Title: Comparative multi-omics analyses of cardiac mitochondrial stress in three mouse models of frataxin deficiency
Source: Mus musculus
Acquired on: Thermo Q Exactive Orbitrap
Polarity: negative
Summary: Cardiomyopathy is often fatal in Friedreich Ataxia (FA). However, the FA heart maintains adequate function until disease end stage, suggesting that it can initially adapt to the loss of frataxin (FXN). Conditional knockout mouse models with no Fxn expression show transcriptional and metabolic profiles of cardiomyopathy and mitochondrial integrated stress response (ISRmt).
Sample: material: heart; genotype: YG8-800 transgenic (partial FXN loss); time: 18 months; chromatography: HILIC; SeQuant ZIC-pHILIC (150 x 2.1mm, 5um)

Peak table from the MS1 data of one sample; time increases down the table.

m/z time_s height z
258.038 724 1.7e5 -
468.032 724 1.5e5 -
372.070 724 7.5e4 -
349.018 724 6.5e4 -
268.937 724 5.4e4 -
177.004 724 4.7e4 -
678.035 724 4.1e4 -
850.047 724 4.0e4 -
272.930 724 3.4e4 -
472.062 724 3.3e4 -
111.045 724 2.8e4 -
384.976 725 2.8e5 1
312.025 725 2.7e5 -
71.014 725 8.9e4 -
656.052 725 4.2e4 -
125.900 725 3.6e4 -
311.021 725 3.5e4 -
217.035 725 3.0e4 -
163.004 725 2.6e4 -
690.083 725 2.6e4 -
179.997 725 2.3e4 -
347.038 726 2.6e5 1
709.029 726 2.2e5 -
271.931 726 1.0e5 -
85.757 726 7.7e4 -
881.041 726 4.5e4 -
316.020 726 4.3e4 -
382.094 726 4.3e4 -
687.047 726 4.1e4 -
828.067 726 3.9e4 -
523.019 726 3.9e4 -
169.051 726 3.5e4 -
387.014 726 3.4e4 -
180.030 726 2.7e4 -
213.026 726 2.4e4 -
239.060 726 2.3e4 -
310.994 727 3.0e5 -
326.989 727 2.3e5 -
268.974 727 1.2e5 -
351.006 727 1.1e5 -
475.062 727 1.0e5 -
250.973 727 8.8e4 -
371.019 727 7.0e4 -
573.040 727 6.6e4 -
341.004 727 6.1e4 -
129.092 727 5.8e4 -
303.048 727 5.7e4 -
731.011 727 5.1e4 -
268.983 727 4.4e4 -
150.001 727 4.3e4 -
595.021 727 4.2e4 -
538.019 727 4.1e4 -
213.186 727 3.0e4 -
149.988 727 2.9e4 -
460.992 727 2.8e4 -
172.025 727 2.4e4 -
390.044 729 1.4e5 -
152.996 729 6.8e4 -
924.073 729 5.5e4 -
837.227 729 4.0e4 -
386.980 729 3.9e4 -
483.007 729 3.9e4 -
149.024 729 3.7e4 -
329.004 729 3.6e4 -
350.009 729 3.5e4 -
256.236 729 3.1e4 -
338.005 729 2.6e4 -
154.026 729 2.5e4 -
122.025 730 2.5e5 -
415.041 730 1.7e5 -
730.078 730 1.6e5 1
752.060 730 9.5e4 -
448.113 730 6.8e4 -
171.063 730 4.8e4 -
389.030 730 3.5e4 -
185.155 730 2.5e4 -
138.980 731 1.1e5 -
417.091 731 5.9e4 -
245.077 731 4.7e4 -
174.047 731 3.6e4 -
177.092 731 2.8e4 -
277.013 731 2.6e4 -
354.026 732 8.4e4 -
252.988 732 8.0e4 -
80.975 732 7.8e4 -
348.059 732 5.7e4 -
312.955 732 4.6e4 -
335.012 732 4.4e4 -
175.038 732 3.8e4 -
319.043 732 3.6e4 -
244.031 732 3.0e4 -
177.032 732 3.0e4 -
485.058 732 2.7e4 -
182.013 734 3.3e5 -
580.047 734 9.2e4 -
404.990 734 8.8e4 -
389.079 734 4.0e4 -
203.067 734 3.5e4 -
119.030 734 3.1e4 -
180.900 734 2.8e4 -
179.014 735 2.0e5 -
194.906 735 1.2e5 -
366.067 735 1.1e5 -
313.044 735 7.5e4 -
150.991 735 5.2e4 -
76.012 735 2.5e4 -
985.091 735 2.4e4 -
131.035 736 3.1e5 -
620.017 736 7.3e4 -
555.009 736 5.8e4 -
498.077 736 5.8e4 -
384.078 736 5.2e4 -
171.041 736 4.1e4 -
553.048 736 3.1e4 -
273.002 736 3.0e4 -
390.982 736 2.9e4 -
598.036 737 2.1e5 1
475.046 737 7.5e4 -
325.014 737 6.4e4 -
409.043 737 5.5e4 -
152.010 737 4.5e4 -
405.010 737 4.3e4 -
331.007 737 4.3e4 -
189.030 737 3.0e4 -
464.047 737 2.7e4 -
116.043 737 2.6e4 -
212.979 737 2.5e4 -
291.012 737 2.5e4 -
127.999 739 1.6e5 -
665.214 739 1.1e5 -
427.053 739 8.0e4 1
637.059 739 7.7e4 -
405.031 739 5.4e4 -
401.005 739 5.0e4 -
345.010 739 3.3e4 -
192.018 739 3.3e4 -
589.023 739 2.7e4 -
647.064 740 2.6e5 1
627.068 740 1.3e5 -
422.954 740 9.4e4 -
116.983 740 9.0e4 -
772.039 740 5.1e4 -
530.007 740 3.8e4 -
155.071 740 3.4e4 -
88.012 740 3.1e4 -
508.026 740 2.8e4 -
205.072 740 2.5e4 -
201.025 741 1.9e5 -
255.075 741 1.6e5 -
210.033 741 1.5e5 -
730.062 741 9.5e4 -
567.063 741 4.6e4 -
531.050 741 4.4e4 -
219.034 741 3.6e4 -
89.022 741 3.5e4 -
187.025 741 3.3e4 -
463.016 741 3.1e4 -
204.999 741 2.6e4 -
131.045 741 2.5e4 -
493.026 742 6.0e4 -
191.010 742 5.2e4 -
365.012 742 4.7e4 -
151.514 742 4.5e4 -
425.784 742 3.6e4 -
208.018 742 3.3e4 -
100.988 742 2.4e4 -
252.018 744 2.6e5 1
613.140 744 1.9e5 1
347.002 744 1.0e5 -
387.118 744 1.0e5 -
106.508 744 9.2e4 -
154.015 744 7.2e4 -
426.255 744 4.6e4 -
130.998 744 4.1e4 -
211.035 744 3.8e4 -
94.787 744 3.8e4 -
168.005 744 2.6e4 -
165.040 745 3.0e5 1
85.029 745 2.1e5 -
168.991 745 1.7e5 -
435.054 745 1.4e5 -
157.050 745 1.3e5 -
453.065 745 1.0e5 -
157.014 745 7.7e4 -
670.057 745 6.8e4 -
666.218 745 5.3e4 -
425.795 745 3.3e4 -
202.026 745 2.4e4 -
640.031 745 2.3e4 -
379.028 746 2.3e5 -
875.033 746 1.9e5 1
504.000 746 1.7e5 -
508.010 746 1.2e5 1
83.014 746 6.3e4 -
666.063 746 5.7e4 -
897.015 746 4.7e4 -
773.085 746 4.5e4 -
725.236 746 4.5e4 -
463.977 746 3.0e4 -
610.165 746 2.5e4 -
253.050 747 1.5e5 -
190.966 747 4.9e4 -
313.004 747 4.5e4 -
469.046 747 3.4e4 -
294.993 747 3.3e4 -
177.032 747 3.3e4 -
173.129 747 3.1e4 -
235.028 747 2.7e4 -
245.043 747 2.6e4 -
714.166 747 2.4e4 -
115.051 747 2.3e4 -
159.030 749 8.4e4 -
449.008 749 5.5e4 -
628.056 749 5.2e4 -
356.579 749 5.2e4 -
138.031 749 3.6e4 -
130.062 749 2.9e4 -
872.081 750 8.2e4 -
186.041 750 4.5e4 -
204.051 750 4.0e4 -
203.104 751 3.2e5 1
394.021 751 4.8e4 -
212.979 751 2.4e4 -
416.051 752 2.1e5 1
545.981 752 1.5e5 -
434.061 752 1.5e5 -
396.037 752 1.4e5 -
421.039 752 9.5e4 -
330.952 752 5.7e4 -
441.069 752 5.3e4 -
423.059 752 4.5e4 -
366.974 752 4.5e4 -
439.049 752 3.9e4 -
118.918 752 2.4e4 -
432.045 754 1.2e5 -
454.043 754 1.1e5 -
643.958 754 1.1e5 -
774.069 754 8.5e4 -
245.012 754 7.3e4 -
380.006 754 6.0e4 -
225.023 754 6.0e4 -
290.034 754 4.9e4 -
451.049 754 4.4e4 -
126.003 754 4.4e4 -
156.998 754 4.4e4 -
176.035 754 2.8e4 -
189.052 755 1.4e5 -
449.054 755 1.1e5 -
484.053 755 9.6e4 -
421.006 755 7.8e4 -
79.957 755 4.7e4 -
741.935 755 4.3e4 -
193.035 755 2.6e4 -
182.009 755 2.4e4 -
485.102 756 1.8e5 1
621.976 756 1.8e5 -
366.960 756 7.4e4 -
719.952 756 7.0e4 -
424.965 756 5.2e4 -
686.052 756 4.5e4 -
326.989 757 2.9e5 -
236.957 757 1.6e5 -
402.995 757 1.4e5 -
218.946 757 1.2e5 -
234.941 757 1.1e5 -
542.994 757 1.0e5 -
242.047 757 8.6e4 -
136.964 757 8.2e4 -
273.008 757 6.4e4 -
176.926 757 5.7e4 -
298.069 757 5.6e4 -
185.155 757 3.6e4 -
442.017 757 3.2e4 -
138.980 759 1.5e5 -
96.994 759 1.5e5 -
195.017 759 9.4e4 -
96.975 759 7.5e4 -
441.033 759 5.5e4 -
147.035 759 4.8e4 -
149.061 759 3.7e4 -
111.020 760 2.7e5 -
122.025 760 2.4e5 -
134.943 760 1.1e5 -
496.863 760 6.5e4 -
193.017 760 4.7e4 -
334.934 760 4.3e4 -
73.233 760 2.6e4 -
156.991 761 2.9e5 -
586.854 761 2.3e5 -
158.925 761 2.1e5 -
245.007 761 2.1e5 -
398.886 761 1.3e5 -
444.033 761 7.9e4 -
227.202 761 7.3e4 -
782.807 761 4.3e4 -
258.038 761 4.2e4 -
237.989 761 3.6e4 -
706.813 761 3.2e4 -
420.021 762 2.8e5 1
116.986 762 1.3e5 -
576.898 762 1.3e5 -
684.831 762 9.6e4 -
308.057 762 8.8e4 -
127.004 762 7.4e4 -
117.012 762 6.7e4 -
273.038 762 5.9e4 -
392.904 762 5.3e4 -
168.030 762 5.1e4 -
236.978 762 4.5e4 -
175.946 762 4.4e4 -
316.868 762 3.5e4 -
254.034 763 5.3e4 -
404.053 763 4.8e4 -
397.889 763 4.8e4 -
96.964 763 4.5e4 -
117.075 763 4.0e4 -
198.959 763 4.0e4 -
164.072 763 3.9e4 -
176.946 763 3.0e4 -
190.018 765 5.8e4 -
674.875 765 3.9e4 -
478.922 766 2.2e5 1
261.038 766 1.6e5 -
338.989 766 8.2e4 -
302.967 766 5.6e4 -
320.978 766 4.5e4 -
519.052 767 3.0e5 1
552.953 767 1.1e5 -
359.015 767 6.2e4 -
650.930 767 5.6e4 -
204.991 767 4.1e4 -
223.001 767 3.4e4 -
287.995 767 3.3e4 -
185.118 767 3.1e4 -
260.125 767 2.9e4 -
748.906 767 2.7e4 -
159.103 767 2.3e4 -
380.945 768 5.6e4 -
202.033 768 5.3e4 -
201.136 768 3.3e4 -
172.098 768 2.5e4 -
259.004 768 2.4e4 -
175.025 770 1.2e5 -
352.107 770 6.7e4 -
289.115 770 5.4e4 -
257.007 770 4.8e4 -
462.962 770 3.3e4 -
125.900 770 3.1e4 -
192.103 770 2.5e4 -
239.077 770 2.4e4 -
137.940 771 1.7e5 -
476.958 771 1.3e5 -
608.836 771 6.7e4 -
386.973 771 3.3e4 -
182.046 771 3.2e4 -
324.973 771 3.1e4 -
162.956 771 3.0e4 -
431.036 771 2.9e4 -
149.061 771 2.9e4 -
205.072 771 2.7e4 -
143.021 771 2.4e4 -
510.859 772 1.6e5 -
194.900 772 9.0e4 -
252.952 772 6.3e4 -
198.893 772 5.6e4 -
354.984 772 5.0e4 -
672.912 772 4.6e4 -
294.872 772 3.1e4 -
467.044 772 3.1e4 -
112.955 772 2.9e4 -
307.080 772 2.8e4 -
160.025 772 2.6e4 -
193.024 772 2.3e4 -
364.985 774 6.3e4 -
222.008 774 6.0e4 -
136.033 774 4.0e4 -
226.996 774 3.8e4 -
451.049 774 3.7e4 -
560.140 774 3.0e4 -
414.886 774 2.8e4 -
193.953 774 2.7e4 -
159.965 774 2.4e4 -
154.975 775 2.0e5 -
170.997 775 1.8e5 -
574.935 775 1.1e5 -
378.981 775 6.0e4 -
205.035 775 2.5e4 -
178.884 776 1.0e5 -
358.948 776 5.8e4 -
177.004 776 5.5e4 -
165.056 776 2.3e4 -
221.984 777 6.9e4 -
629.134 777 6.4e4 -
304.991 777 5.3e4 -
139.007 777 3.9e4 -
173.082 777 3.5e4 -
714.165 777 3.2e4 -
199.001 777 3.1e4 -
314.993 777 2.8e4 -
130.062 777 2.5e4 -
